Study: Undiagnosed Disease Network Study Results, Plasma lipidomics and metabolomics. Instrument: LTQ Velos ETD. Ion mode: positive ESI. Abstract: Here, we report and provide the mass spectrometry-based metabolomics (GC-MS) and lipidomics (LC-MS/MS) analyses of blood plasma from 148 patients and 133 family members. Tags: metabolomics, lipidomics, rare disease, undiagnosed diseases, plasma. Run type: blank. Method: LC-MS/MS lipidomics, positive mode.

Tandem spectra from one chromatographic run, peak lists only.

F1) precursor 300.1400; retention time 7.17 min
106.1286 | 20 / 136.1767 | 17 / 168.1501 | 19 / 198.9593 | 21 / 240.0689 | 55 / 256.1039 | 15 / 269.1394 | 17 / 272.1172 | 20 / 282.3176 | 88 / 283.3089 | 100

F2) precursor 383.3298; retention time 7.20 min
157.0484 | 6 / 247.2278 | 10 / 253.2170 | 4 / 271.3037 | 5 / 295.2933 | 4 / 323.1874 | 9 / 325.1151 | 7 / 365.3055 | 45 / 366.3365 | 10 / 383.3319 | 100

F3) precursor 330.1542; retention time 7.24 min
186.0722 | 53 / 245.0145 | 34 / 248.1180 | 46 / 254.0228 | 28 / 268.2463 | 89 / 270.0858 | 100 / 289.0895 | 31 / 311.3487 | 85 / 312.2811 | 74 / 312.9903 | 92

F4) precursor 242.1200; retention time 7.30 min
130.1636 | 12 / 182.1324 | 64 / 196.2117 | 11 / 198.0855 | 12 / 201.0451 | 9 / 205.2497 | 13 / 214.1622 | 12 / 223.2769 | 23 / 224.2822 | 100 / 225.1819 | 21

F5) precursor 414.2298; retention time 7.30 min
116.0525 | 1 / 171.0049 | 1 / 172.1152 | 1 / 189.0154 | 2 / 301.1402 | 6 / 302.1437 | 1 / 414.2303 | 100

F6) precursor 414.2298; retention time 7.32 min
263.0071 | 21 / 301.1863 | 53 / 302.0745 | 17 / 328.9791 | 14 / 356.8200 | 24 / 369.2785 | 11 / 370.0351 | 9 / 395.2407 | 12 / 396.2491 | 33 / 397.2595 | 100

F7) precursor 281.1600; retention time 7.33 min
104.9920 | 100 / 149.0228 | 6 / 150.0262 | 10 / 151.0285 | 6 / 164.9202 | 17 / 198.8953 | 7 / 220.9684 | 6 / 245.2269 | 6 / 254.9457 | 6 / 281.1576 | 18

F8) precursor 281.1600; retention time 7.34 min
105.0661 | 30 / 150.0896 | 20 / 151.1320 | 18 / 205.0279 | 19 / 206.1784 | 38 / 207.0765 | 100 / 221.0507 | 16 / 245.1435 | 26 / 263.2486 | 78 / 264.2761 | 18

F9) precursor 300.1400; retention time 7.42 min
110.1144 | 16 / 128.0277 | 18 / 168.1619 | 23 / 169.9445 | 20 / 223.2133 | 21 / 240.1068 | 20 / 258.0764 | 19 / 258.9475 | 60 / 282.1654 | 100 / 283.0727 | 84

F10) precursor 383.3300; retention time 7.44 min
157.1348 | 11 / 163.1652 | 9 / 175.1559 | 11 / 225.2361 | 9 / 247.2192 | 13 / 271.2599 | 8 / 301.1664 | 9 / 322.9848 | 11 / 365.3353 | 100 / 366.3585 | 18

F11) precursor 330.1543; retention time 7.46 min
145.1751 | 41 / 186.1716 | 100 / 248.1327 | 38 / 270.2592 | 27 / 272.2838 | 39 / 274.2034 | 28 / 289.0291 | 25 / 311.3192 | 42 / 312.3167 | 66 / 313.2017 | 62

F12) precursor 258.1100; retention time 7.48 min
97.1178 | 31 / 186.0522 | 26 / 198.0416 | 29 / 199.0399 | 32 / 200.0220 | 21 / 214.0101 | 20 / 216.9723 | 80 / 239.0857 | 40 / 240.2300 | 93 / 241.1758 | 100

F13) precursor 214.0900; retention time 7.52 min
80.9219 | 15 / 88.1129 | 31 / 98.0893 | 31 / 132.0853 | 28 / 157.1051 | 24 / 158.1069 | 24 / 168.1483 | 15 / 173.0479 | 22 / 195.0244 | 28 / 197.2149 | 100

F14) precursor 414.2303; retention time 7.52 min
116.0522 | 1 / 171.0048 | 1 / 172.1148 | 1 / 189.0156 | 2 / 301.1401 | 7 / 302.1440 | 1 / 414.2303 | 100

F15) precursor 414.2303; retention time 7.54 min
262.9302 | 27 / 301.1292 | 87 / 302.2049 | 30 / 328.8725 | 24 / 333.0878 | 20 / 353.7717 | 21 / 354.7190 | 25 / 356.9640 | 35 / 396.3838 | 66 / 397.2853 | 100

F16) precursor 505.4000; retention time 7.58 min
174.0636 | 22 / 175.1181 | 17 / 420.8649 | 49 / 422.8596 | 33 / 445.0377 | 100 / 446.2206 | 34 / 446.9369 | 26 / 460.9509 | 47 / 487.1894 | 70 / 488.3791 | 61

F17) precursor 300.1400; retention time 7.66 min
164.0072 | 17 / 226.1991 | 9 / 240.0219 | 43 / 242.0844 | 16 / 242.8316 | 12 / 259.0854 | 57 / 265.0389 | 11 / 282.2184 | 100 / 283.1952 | 74 / 290.6883 | 8

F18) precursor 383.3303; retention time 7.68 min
161.0969 | 7 / 163.1525 | 8 / 253.2180 | 7 / 271.1508 | 11 / 301.0890 | 7 / 324.0579 | 7 / 325.0909 | 9 / 339.1801 | 6 / 365.3029 | 100 / 366.3487 | 10

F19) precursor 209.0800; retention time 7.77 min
149.0161 | 100 / 167.0147 | 46 / 182.1898 | 3 / 190.0797 | 3 / 191.0527 | 71

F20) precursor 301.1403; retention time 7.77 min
300.9943 | 1 / 301.0426 | 1 / 301.0742 | 1 / 301.1437 | 100 / 301.2009 | 1 / 301.2476 | 1

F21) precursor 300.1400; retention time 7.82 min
199.1100 | 19 / 200.1062 | 7 / 218.2272 | 24 / 232.9480 | 7 / 240.0727 | 100 / 241.9959 | 59 / 255.2439 | 6 / 258.8597 | 51 / 277.0209 | 17 / 283.2704 | 28

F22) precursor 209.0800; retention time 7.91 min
148.9705 | 100 / 167.0290 | 46 / 189.7706 | 3 / 190.9777 | 76

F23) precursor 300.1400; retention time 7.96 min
178.9926 | 12 / 229.2396 | 12 / 240.0801 | 100 / 241.0845 | 16 / 244.2939 | 12 / 256.7414 | 15 / 258.7997 | 11 / 280.9482 | 14 / 282.2073 | 48 / 283.2810 | 84

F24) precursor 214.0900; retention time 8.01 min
99.1129 | 8 / 148.1363 | 12 / 153.1528 | 10 / 154.1288 | 31 / 155.1648 | 12 / 158.0336 | 12 / 168.1135 | 21 / 172.0281 | 16 / 173.0967 | 20 / 197.1917 | 100

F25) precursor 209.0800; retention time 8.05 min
149.0246 | 100 / 167.0173 | 49 / 190.9895 | 85

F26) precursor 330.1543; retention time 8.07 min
145.0651 | 33 / 186.2021 | 69 / 269.2796 | 41 / 269.9825 | 43 / 272.0720 | 78 / 273.0360 | 20 / 288.7783 | 49 / 311.3637 | 25 / 312.1898 | 100 / 313.1620 | 50

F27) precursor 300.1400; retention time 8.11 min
225.1728 | 27 / 236.9406 | 34 / 239.9525 | 100 / 241.1364 | 60 / 257.2526 | 16 / 258.1788 | 24 / 259.1729 | 35 / 277.1252 | 14 / 282.2841 | 48 / 283.3296 | 22

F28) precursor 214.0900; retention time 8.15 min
84.0452 | 3 / 99.1033 | 4 / 113.1090 | 5 / 123.1014 | 7 / 155.1561 | 5 / 156.0988 | 4 / 170.1858 | 3 / 195.0417 | 13 / 196.2150 | 100 / 197.1011 | 4

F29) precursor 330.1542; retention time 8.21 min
145.0763 | 24 / 186.0945 | 100 / 244.9796 | 17 / 254.3171 | 24 / 258.2626 | 16 / 270.2353 | 20 / 271.2877 | 16 / 299.3368 | 20 / 312.3305 | 74 / 313.2255 | 76

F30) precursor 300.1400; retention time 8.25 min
111.1486 | 12 / 132.1761 | 29 / 168.1654 | 36 / 232.1429 | 15 / 237.2767 | 15 / 240.0183 | 100 / 258.9596 | 13 / 272.2785 | 11 / 283.2389 | 46 / 297.7680 | 21

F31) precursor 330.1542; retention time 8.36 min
186.0703 | 100 / 213.0867 | 45 / 244.8091 | 24 / 248.1268 | 36 / 268.3154 | 30 / 269.1320 | 23 / 272.0856 | 30 / 288.0990 | 21 / 311.2947 | 29 / 312.2752 | 47

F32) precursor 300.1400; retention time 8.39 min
128.1076 | 17 / 228.0384 | 22 / 239.9924 | 100 / 240.9142 | 16 / 242.0290 | 14 / 253.2109 | 14 / 258.8722 | 48 / 272.0314 | 17 / 282.2136 | 34 / 283.2405 | 52

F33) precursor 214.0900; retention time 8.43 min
93.1116 | 16 / 131.1537 | 20 / 140.1657 | 14 / 155.0705 | 17 / 157.1671 | 20 / 168.2019 | 21 / 172.9918 | 21 / 193.0069 | 20 / 196.1905 | 100 / 197.1071 | 35

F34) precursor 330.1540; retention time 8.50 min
186.0605 | 100 / 187.2073 | 33 / 245.0661 | 43 / 248.0725 | 55 / 253.1489 | 35 / 270.1877 | 39 / 272.1275 | 46 / 273.0987 | 28 / 312.2538 | 66 / 313.2028 | 41

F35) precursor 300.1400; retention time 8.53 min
70.9330 | 12 / 211.1793 | 10 / 239.9318 | 74 / 242.1676 | 19 / 242.9264 | 11 / 254.2636 | 18 / 256.1445 | 12 / 258.7774 | 64 / 282.2402 | 62 / 283.1520 | 100

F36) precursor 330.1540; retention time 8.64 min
186.0265 | 81 / 187.1605 | 34 / 244.9832 | 38 / 248.0113 | 34 / 270.2568 | 25 / 272.1667 | 26 / 288.7632 | 46 / 311.2033 | 70 / 312.2751 | 100 / 313.2094 | 54

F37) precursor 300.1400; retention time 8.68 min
238.2997 | 11 / 240.0256 | 97 / 241.9515 | 19 / 245.0664 | 16 / 258.1748 | 42 / 259.0042 | 20 / 281.2629 | 34 / 282.1257 | 28 / 283.2016 | 100 / 285.8771 | 23

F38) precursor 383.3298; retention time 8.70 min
156.9963 | 12 / 239.0922 | 11 / 243.2634 | 9 / 247.2293 | 24 / 285.2402 | 8 / 301.1493 | 13 / 322.3781 | 15 / 323.1097 | 14 / 365.2710 | 100 / 366.3837 | 13

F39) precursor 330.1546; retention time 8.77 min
145.1041 | 8 / 186.0578 | 12 / 258.0968 | 1 / 330.1548 | 100

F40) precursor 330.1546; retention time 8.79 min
186.0887 | 100 / 258.1333 | 34 / 268.2563 | 42 / 270.1348 | 20 / 272.2234 | 19 / 288.1570 | 19 / 288.9770 | 22 / 311.3682 | 27 / 312.2229 | 54 / 313.1485 | 59

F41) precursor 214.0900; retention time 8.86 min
60.0881 | 33 / 72.0200 | 37 / 126.1078 | 40 / 154.0256 | 47 / 155.1739 | 69 / 168.1100 | 72 / 171.0388 | 23 / 173.1216 | 100 / 178.0633 | 50 / 182.2013 | 26

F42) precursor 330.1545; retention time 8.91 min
145.1041 | 8 / 186.0578 | 12 / 258.0970 | 1 / 330.1547 | 100

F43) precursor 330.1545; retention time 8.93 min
186.1302 | 62 / 211.0761 | 24 / 244.7978 | 47 / 268.3017 | 24 / 270.0361 | 43 / 270.8582 | 33 / 271.9332 | 29 / 294.1726 | 31 / 312.2821 | 100 / 313.1349 | 80

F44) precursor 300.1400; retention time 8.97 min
145.1510 | 20 / 214.0715 | 34 / 214.8742 | 18 / 219.1054 | 39 / 240.2778 | 40 / 241.7893 | 18 / 243.2572 | 30 / 258.8661 | 25 / 272.0448 | 22 / 283.1102 | 100

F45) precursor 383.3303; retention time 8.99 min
147.1472 | 9 / 157.1353 | 16 / 247.2492 | 20 / 253.1087 | 11 / 271.2101 | 12 / 301.1346 | 16 / 323.0027 | 12 / 325.0880 | 13 / 365.2856 | 100 / 366.3274 | 15

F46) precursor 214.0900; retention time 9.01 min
57.9187 | 16 / 86.1221 | 18 / 142.0016 | 31 / 155.1082 | 58 / 156.0453 | 78 / 168.2018 | 36 / 173.0530 | 100 / 178.0209 | 51 / 179.1458 | 56 / 197.1198 | 58

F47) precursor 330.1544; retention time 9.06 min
145.1040 | 8 / 186.0577 | 12 / 258.0967 | 1 / 330.1547 | 100

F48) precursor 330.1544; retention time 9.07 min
145.1300 | 36 / 186.0822 | 94 / 253.0734 | 35 / 258.0527 | 34 / 270.1376 | 37 / 271.2206 | 33 / 271.9819 | 44 / 294.9780 | 32 / 312.3333 | 100 / 313.2773 | 44

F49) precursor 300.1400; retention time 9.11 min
93.1162 | 28 / 157.0885 | 15 / 181.1067 | 25 / 215.0363 | 17 / 239.9907 | 100 / 242.1353 | 15 / 255.8892 | 21 / 258.9932 | 43 / 282.1044 | 42 / 283.0240 | 86

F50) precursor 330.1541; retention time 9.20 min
145.1041 | 8 / 186.0578 | 12 / 258.0971 | 2 / 330.1548 | 100

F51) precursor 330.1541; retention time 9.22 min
129.0713 | 39 / 186.2012 | 85 / 245.0797 | 55 / 254.0858 | 52 / 268.3200 | 50 / 270.1343 | 57 / 272.2182 | 56 / 311.2708 | 65 / 312.2193 | 100 / 313.2370 | 87

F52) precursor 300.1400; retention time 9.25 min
141.8242 | 7 / 200.0869 | 8 / 219.0777 | 8 / 240.0497 | 66 / 242.1064 | 6 / 245.1167 | 13 / 259.1706 | 8 / 264.1994 | 11 / 282.2149 | 60 / 283.2162 | 100

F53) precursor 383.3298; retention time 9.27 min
137.1236 | 6 / 157.1495 | 6 / 163.1180 | 7 / 175.1000 | 5 / 301.0976 | 4 / 323.0107 | 10 / 324.9881 | 8 / 365.3076 | 59 / 366.2527 | 10 / 383.3243 | 100

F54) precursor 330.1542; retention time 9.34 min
145.1041 | 8 / 186.0578 | 13 / 258.0971 | 1 / 330.1547 | 100

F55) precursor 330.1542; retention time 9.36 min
145.1648 | 28 / 186.0371 | 68 / 244.9791 | 40 / 268.3020 | 34 / 273.1781 | 35 / 285.9235 | 26 / 294.1890 | 44 / 311.2118 | 36 / 312.1982 | 100 / 313.2881 | 62

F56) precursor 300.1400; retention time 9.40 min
200.9913 | 4 / 207.1783 | 4 / 240.0691 | 13 / 241.0245 | 8 / 263.0204 | 5 / 264.0825 | 4 / 277.0358 | 5 / 282.2659 | 22 / 283.2541 | 14 / 300.1400 | 100

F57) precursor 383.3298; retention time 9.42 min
157.1402 | 16 / 171.1990 | 7 / 243.1266 | 7 / 253.1869 | 9 / 298.9805 | 7 / 309.2204 | 7 / 323.2773 | 17 / 355.3082 | 12 / 365.3532 | 100 / 366.2828 | 14

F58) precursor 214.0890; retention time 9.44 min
155.1681 | 15 / 157.0968 | 23 / 158.0250 | 46 / 172.1584 | 28 / 173.1057 | 51 / 196.2466 | 100 / 197.1129 | 53 / 199.1040 | 6

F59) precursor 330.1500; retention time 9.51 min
145.1815 | 19 / 186.0591 | 54 / 244.9960 | 21 / 255.1349 | 13 / 258.0023 | 25 / 269.3389 | 23 / 288.2567 | 19 / 311.3148 | 29 / 312.3209 | 100 / 313.3136 | 29

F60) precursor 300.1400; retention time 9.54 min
202.9701 | 15 / 212.2099 | 29 / 239.1699 | 17 / 240.1436 | 37 / 241.2948 | 11 / 254.1661 | 14 / 258.0805 | 53 / 259.0894 | 54 / 282.1047 | 100 / 283.2461 | 96

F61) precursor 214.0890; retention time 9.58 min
79.1021 | 17 / 88.1214 | 12 / 114.1412 | 14 / 157.1144 | 30 / 157.9888 | 15 / 172.1617 | 14 / 173.0109 | 26 / 180.0793 | 15 / 196.1683 | 100 / 196.9930 | 42

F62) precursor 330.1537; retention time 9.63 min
145.1040 | 8 / 186.0577 | 12 / 258.0975 | 1 / 330.1547 | 100

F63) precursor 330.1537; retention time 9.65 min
186.1856 | 67 / 187.1827 | 44 / 244.9699 | 27 / 254.1338 | 36 / 268.3070 | 42 / 270.2404 | 30 / 272.2820 | 40 / 311.3637 | 43 / 312.2349 | 100 / 320.8901 | 35

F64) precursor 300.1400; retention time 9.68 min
168.0525 | 21 / 200.2048 | 59 / 224.1931 | 17 / 240.2273 | 93 / 242.0909 | 33 / 259.0306 | 70 / 270.0610 | 20 / 279.9598 | 30 / 282.2075 | 91 / 283.2084 | 100

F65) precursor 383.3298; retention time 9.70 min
157.0816 | 5 / 253.2176 | 3 / 271.1938 | 2 / 297.6935 | 3 / 322.9476 | 12 / 325.2224 | 4 / 355.3849 | 3 / 365.2408 | 44 / 366.1762 | 4 / 383.3263 | 100

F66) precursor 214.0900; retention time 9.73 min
71.9240 | 24 / 88.1251 | 10 / 112.0272 | 12 / 156.1012 | 23 / 158.0571 | 25 / 161.1225 | 39 / 168.1650 | 14 / 178.1632 | 13 / 196.2277 | 100 / 197.0025 | 41

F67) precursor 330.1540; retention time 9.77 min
145.1041 | 8 / 186.0578 | 12 / 258.0976 | 1 / 330.1547 | 100

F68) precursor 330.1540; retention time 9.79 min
177.1371 | 34 / 186.0699 | 91 / 211.1768 | 48 / 258.0443 | 28 / 268.3086 | 44 / 272.2116 | 40 / 288.9402 | 64 / 311.2112 | 81 / 312.3751 | 100 / 313.2032 | 78

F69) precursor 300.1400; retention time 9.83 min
115.0290 | 14 / 168.0577 | 27 / 240.0620 | 39 / 242.1219 | 32 / 254.2896 | 15 / 256.1346 | 34 / 256.9438 | 15 / 276.8642 | 24 / 282.3208 | 100 / 283.1816 | 46

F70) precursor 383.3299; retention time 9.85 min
157.1011 | 17 / 239.2348 | 11 / 247.3021 | 26 / 253.3098 | 10 / 271.1524 | 8 / 300.9728 | 9 / 323.2618 | 26 / 325.1509 | 14 / 365.3545 | 100 / 366.3556 | 25

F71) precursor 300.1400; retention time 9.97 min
142.0127 | 24 / 219.2802 | 20 / 233.1323 | 15 / 240.0250 | 62 / 254.0110 | 19 / 259.0313 | 26 / 281.1092 | 22 / 282.2194 | 100 / 283.2410 | 57 / 285.1998 | 18

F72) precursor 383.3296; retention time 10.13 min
163.1966 | 16 / 197.1369 | 7 / 239.2130 | 6 / 247.2779 | 26 / 271.2093 | 7 / 323.2345 | 32 / 324.1150 | 10 / 325.0912 | 17 / 365.2916 | 100 / 366.3025 | 21

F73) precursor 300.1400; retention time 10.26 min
168.2126 | 21 / 210.0034 | 17 / 216.1726 | 33 / 237.2621 | 30 / 240.0368 | 61 / 256.1550 | 31 / 259.1216 | 68 / 282.2664 | 100 / 283.2739 | 76 / 283.9951 | 30

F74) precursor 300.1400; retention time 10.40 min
118.8846 | 18 / 174.0648 | 32 / 215.0553 | 11 / 225.2735 | 14 / 240.0183 | 45 / 255.1027 | 11 / 259.1760 | 17 / 282.2018 | 100 / 283.1989 | 17 / 284.2150 | 15

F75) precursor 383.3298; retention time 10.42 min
157.1889 | 13 / 163.1718 | 11 / 239.1764 | 9 / 247.2522 | 15 / 253.2005 | 8 / 323.2076 | 45 / 324.0312 | 8 / 355.3338 | 12 / 365.2798 | 100 / 366.2725 | 27

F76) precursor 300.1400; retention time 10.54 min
168.0911 | 22 / 211.1100 | 22 / 239.2704 | 43 / 239.9385 | 76 / 242.1419 | 36 / 243.0508 | 27 / 255.8327 | 23 / 259.1010 | 60 / 282.3520 | 100 / 283.1773 | 72

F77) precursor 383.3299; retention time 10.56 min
109.1411 | 9 / 157.1544 | 14 / 175.1734 | 12 / 239.2565 | 9 / 253.2811 | 11 / 271.2657 | 10 / 322.9993 | 33 / 355.4007 | 10 / 365.3372 | 100 / 366.2945 | 23

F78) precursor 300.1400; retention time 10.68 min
168.1947 | 13 / 211.9651 | 9 / 240.1163 | 100 / 242.9564 | 8 / 245.1266 | 8 / 255.2118 | 11 / 258.0950 | 30 / 271.1535 | 9 / 281.9099 | 34 / 283.1406 | 44

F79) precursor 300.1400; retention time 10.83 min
193.0128 | 15 / 196.9260 | 36 / 242.0211 | 12 / 245.1656 | 14 / 258.2281 | 14 / 258.9602 | 44 / 264.2052 | 20 / 281.2819 | 19 / 282.1585 | 52 / 283.3415 | 100

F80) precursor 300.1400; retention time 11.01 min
139.0419 | 11 / 142.0801 | 16 / 182.2352 | 22 / 183.9220 | 15 / 199.0012 | 11 / 242.1895 | 36 / 249.1982 | 19 / 259.0594 | 38 / 282.1097 | 52 / 283.1347 | 100

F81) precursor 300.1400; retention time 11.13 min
172.1786 | 14 / 173.1533 | 16 / 193.9774 | 30 / 234.8351 | 10 / 240.0653 | 56 / 258.9337 | 96 / 278.2646 | 17 / 282.1159 | 75 / 283.0794 | 100 / 285.2602 | 12

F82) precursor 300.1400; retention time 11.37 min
198.1294 | 35 / 226.0137 | 28 / 240.9617 | 25 / 242.0323 | 72 / 244.1223 | 22 / 258.8689 | 75 / 265.1802 | 22 / 268.0172 | 20 / 282.2688 | 86 / 283.2889 | 100

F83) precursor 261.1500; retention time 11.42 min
94.1114 | 12 / 95.9302 | 9 / 107.8789 | 10 / 150.9854 | 11 / 153.9007 | 10 / 164.9204 | 26 / 178.9601 | 100 / 178.9942 | 10 / 235.0631 | 21 / 247.8866 | 11

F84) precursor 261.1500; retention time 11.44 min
135.1061 | 9 / 149.1102 | 13 / 156.9776 | 5 / 179.1671 | 6 / 201.1877 | 12 / 219.1580 | 8 / 219.9974 | 7 / 225.1098 | 10 / 233.1612 | 11 / 243.0754 | 100

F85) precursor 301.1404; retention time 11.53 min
300.9950 | 1 / 301.0439 | 1 / 301.0599 | 1 / 301.0892 | 1 / 301.1440 | 100 / 301.2014 | 1

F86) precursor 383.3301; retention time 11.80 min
107.1066 | 7 / 161.1171 | 7 / 163.1976 | 13 / 175.1595 | 6 / 247.1805 | 17 / 257.1659 | 8 / 323.2316 | 16 / 325.1710 | 6 / 365.2970 | 100 / 366.3607 | 12

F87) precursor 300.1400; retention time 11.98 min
152.0668 | 37 / 168.1378 | 41 / 237.0363 | 25 / 238.2368 | 37 / 240.1076 | 54 / 240.8521 | 23 / 254.2046 | 52 / 258.9638 | 47 / 282.1368 | 94 / 283.2996 | 100

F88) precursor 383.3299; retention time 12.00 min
157.1918 | 12 / 163.1379 | 18 / 239.2877 | 9 / 247.1808 | 20 / 253.2450 | 12 / 271.2870 | 17 / 323.2169 | 21 / 325.1179 | 22 / 365.2309 | 100 / 366.2920 | 20

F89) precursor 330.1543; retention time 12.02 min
186.1276 | 83 / 206.1984 | 23 / 270.1406 | 29 / 272.1466 | 34 / 273.0843 | 36 / 288.8004 | 46 / 302.1387 | 36 / 311.3305 | 60 / 312.2568 | 75 / 313.2431 | 100

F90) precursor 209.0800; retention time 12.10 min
149.0339 | 100 / 166.9966 | 48 / 189.8767 | 3 / 190.9888 | 83

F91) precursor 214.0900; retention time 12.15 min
110.1133 | 27 / 121.9991 | 32 / 123.1238 | 35 / 131.0821 | 47 / 138.1492 | 66 / 155.1066 | 73 / 156.0919 | 26 / 157.1611 | 39 / 173.1958 | 84 / 197.1851 | 100

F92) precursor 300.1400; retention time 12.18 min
232.8674 | 16 / 240.2883 | 100 / 241.1823 | 29 / 242.0961 | 61 / 243.0356 | 40 / 258.1861 | 30 / 259.0630 | 36 / 265.1793 | 28 / 282.1869 | 100 / 283.2459 | 30

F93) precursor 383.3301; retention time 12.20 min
157.0302 | 10 / 163.2022 | 13 / 247.2588 | 15 / 253.2262 | 12 / 271.2479 | 8 / 300.9796 | 12 / 323.0668 | 27 / 325.0496 | 14 / 365.2796 | 100 / 366.2508 | 22

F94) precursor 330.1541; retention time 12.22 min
186.1492 | 92 / 241.2442 | 33 / 244.9523 | 29 / 248.1194 | 41 / 268.2743 | 49 / 270.3138 | 45 / 272.3032 | 68 / 311.3757 | 54 / 312.2910 | 86 / 313.2603 | 100

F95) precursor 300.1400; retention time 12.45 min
142.1534 | 15 / 201.2039 | 13 / 218.0362 | 15 / 239.8990 | 40 / 245.0418 | 44 / 258.9082 | 77 / 263.9736 | 17 / 265.2796 | 17 / 282.3426 | 18 / 283.2148 | 100

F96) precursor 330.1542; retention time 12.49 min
186.0961 | 100 / 247.9823 | 22 / 252.0891 | 26 / 253.9994 | 24 / 256.1870 | 22 / 268.3208 | 60 / 272.3322 | 45 / 294.1682 | 19 / 311.2466 | 51 / 313.3245 | 40

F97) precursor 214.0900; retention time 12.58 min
106.1425 | 51 / 139.0329 | 38 / 154.1199 | 100 / 155.0598 | 49 / 161.1097 | 34 / 169.1035 | 54 / 173.1956 | 55 / 183.1188 | 37 / 186.1656 | 35 / 197.0786 | 46

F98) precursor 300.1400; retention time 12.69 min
176.1283 | 10 / 184.1217 | 28 / 193.1614 | 9 / 198.0142 | 14 / 225.2768 | 42 / 240.0486 | 53 / 241.2364 | 11 / 247.2368 | 29 / 258.9781 | 100 / 283.1312 | 26

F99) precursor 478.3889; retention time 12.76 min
128.8974 | 6 / 128.9532 | 18 / 144.9285 | 5 / 164.9201 | 14 / 167.9933 | 100 / 169.9887 | 5 / 262.9818 | 6 / 338.9698 | 8 / 413.5072 | 6 / 460.2351 | 12

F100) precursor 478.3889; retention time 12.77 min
167.9741 | 20 / 392.9501 | 16 / 396.9819 | 21 / 417.7875 | 18 / 418.4372 | 16 / 420.1158 | 22 / 420.8799 | 22 / 460.1972 | 100 / 461.3070 | 71 / 469.4926 | 17

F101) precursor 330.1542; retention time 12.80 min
145.1626 | 35 / 186.0218 | 78 / 247.9965 | 39 / 254.0511 | 35 / 270.0640 | 72 / 272.1233 | 89 / 288.9254 | 32 / 311.3532 | 35 / 312.2421 | 100 / 313.1299 | 53

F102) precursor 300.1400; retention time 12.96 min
138.1710 | 14 / 147.1036 | 23 / 168.1476 | 62 / 193.0064 | 24 / 240.0599 | 100 / 258.9559 | 38 / 271.3194 | 25 / 276.7109 | 19 / 282.1146 | 87 / 283.1874 | 50

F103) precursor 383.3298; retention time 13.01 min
145.0976 | 5 / 157.0933 | 6 / 247.2086 | 9 / 253.2343 | 5 / 271.2772 | 5 / 301.2528 | 4 / 325.0733 | 5 / 365.3317 | 44 / 366.3327 | 7 / 383.3331 | 100

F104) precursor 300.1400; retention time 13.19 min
83.0960 | 16 / 115.0207 | 8 / 168.1864 | 20 / 171.1607 | 12 / 226.0539 | 9 / 239.8110 | 64 / 254.2138 | 17 / 256.0916 | 16 / 257.1964 | 17 / 283.2724 | 100

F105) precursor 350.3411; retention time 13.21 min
86.0719 | 30 / 115.0884 | 3 / 143.1530 | 6 / 144.1788 | 5 / 171.0999 | 100 / 182.2339 | 8 / 196.2258 | 7 / 218.0760 | 78 / 294.2457 | 3 / 331.7991 | 5

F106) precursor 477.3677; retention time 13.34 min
106.0628 | 18 / 111.9692 | 16 / 128.9533 | 100 / 133.0867 | 33 / 164.9201 | 78 / 167.9925 | 63 / 272.0451 | 16 / 277.2143 | 23 / 325.1983 | 16 / 357.1467 | 69

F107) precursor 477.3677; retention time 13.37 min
301.2182 | 10 / 394.9973 | 8 / 417.1519 | 23 / 419.0612 | 29 / 420.0031 | 9 / 433.0484 | 7 / 434.0920 | 7 / 445.2499 | 10 / 459.3138 | 50 / 460.3278 | 100

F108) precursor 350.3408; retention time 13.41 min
83.9250 | 4 / 86.0762 | 27 / 112.1089 | 5 / 143.0705 | 6 / 171.0426 | 100 / 218.0779 | 91 / 264.9951 | 5 / 290.0824 | 5 / 308.3474 | 6 / 332.2788 | 11

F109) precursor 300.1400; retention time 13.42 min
138.1643 | 10 / 185.0908 | 18 / 242.1843 | 11 / 255.2433 | 14 / 257.3109 | 17 / 259.0131 | 17 / 264.2417 | 10 / 272.0080 | 10 / 282.2195 | 100 / 283.1637 | 70

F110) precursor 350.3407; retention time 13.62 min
86.0594 | 29 / 115.0550 | 4 / 143.1522 | 7 / 154.0751 | 6 / 171.0822 | 100 / 182.1281 | 7 / 196.2256 | 5 / 218.1055 | 84 / 247.2833 | 5 / 332.3207 | 6

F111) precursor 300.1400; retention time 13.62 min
124.1526 | 15 / 127.1590 | 19 / 149.1757 | 20 / 215.0524 | 40 / 231.9248 | 25 / 240.1890 | 99 / 258.9338 | 23 / 265.0990 | 20 / 282.1136 | 100 / 282.9720 | 38

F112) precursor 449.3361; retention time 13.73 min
141.0607 | 25 / 291.1129 | 24 / 309.1686 | 26 / 363.8857 | 19 / 364.9939 | 32 / 389.1109 | 65 / 390.1919 | 25 / 391.1211 | 22 / 431.2687 | 100 / 440.5173 | 59

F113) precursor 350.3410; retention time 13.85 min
86.1046 | 30 / 112.1361 | 8 / 144.1607 | 6 / 168.1799 | 4 / 171.0943 | 100 / 196.1572 | 5 / 218.0977 | 78 / 294.3014 | 4 / 332.2119 | 10 / 333.0683 | 4

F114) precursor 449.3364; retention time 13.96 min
141.1701 | 32 / 290.2329 | 21 / 364.8594 | 24 / 366.9309 | 27 / 389.1165 | 36 / 390.7109 | 59 / 408.4374 | 22 / 413.0998 | 22 / 431.2150 | 100 / 433.1200 | 24

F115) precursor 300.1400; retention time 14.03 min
212.1742 | 12 / 215.0433 | 18 / 239.9575 | 11 / 242.1746 | 8 / 255.2492 | 7 / 258.0864 | 6 / 259.0665 | 19 / 272.1760 | 7 / 282.2559 | 66 / 283.1709 | 100

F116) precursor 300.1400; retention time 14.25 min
134.1737 | 10 / 138.1606 | 14 / 185.1259 | 11 / 212.1955 | 8 / 240.1916 | 22 / 241.1742 | 21 / 254.1648 | 17 / 258.8983 | 18 / 282.2666 | 100 / 283.2060 | 83

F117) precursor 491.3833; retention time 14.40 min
128.9534 | 100 / 164.9203 | 97 / 203.9196 | 23 / 244.0786 | 21 / 252.2642 | 25 / 357.1496 | 34 / 371.1621 | 84 / 474.1917 | 26

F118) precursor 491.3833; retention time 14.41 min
371.3470 | 13 / 408.9934 | 22 / 431.2731 | 27 / 432.9783 | 14 / 467.2492 | 14 / 472.8186 | 23 / 473.4787 | 54 / 474.3707 | 16 / 482.8155 | 100 / 483.4925 | 30
